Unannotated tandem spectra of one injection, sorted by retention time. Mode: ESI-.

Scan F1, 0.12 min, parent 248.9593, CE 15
184.8787:624 149.9077:999

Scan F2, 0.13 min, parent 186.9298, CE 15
180.9543:333 166.8642:407 146.8981:481 145.0124:458 108.0207:980 77.0366:999

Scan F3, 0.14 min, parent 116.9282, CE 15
101.8573:278 99.9257:611 95.9541:999

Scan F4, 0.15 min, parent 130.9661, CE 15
90.5017:999

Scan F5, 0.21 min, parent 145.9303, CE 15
57.5404:999

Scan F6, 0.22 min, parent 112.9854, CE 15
97.9323:999 83.5428:580

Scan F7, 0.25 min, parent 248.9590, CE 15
178.9151:739 145.9830:999 136.9277:420 136.9202:360

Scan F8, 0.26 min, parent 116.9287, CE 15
116.9305:696 99.9279:668 99.9236:999

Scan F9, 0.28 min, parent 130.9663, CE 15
110.0271:999 100.3151:197

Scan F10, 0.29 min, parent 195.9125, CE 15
176.8947:999 148.8960:739

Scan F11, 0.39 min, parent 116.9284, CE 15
101.9216:999

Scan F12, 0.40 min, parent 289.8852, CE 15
285.7990:719 245.8541:300 243.8766:999 229.8468:719 227.8852:739 227.8591:320 225.8736:380 209.8614:340 208.8665:879 136.9380:320 127.9564:599

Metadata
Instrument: Waters SYNAPT G2-S
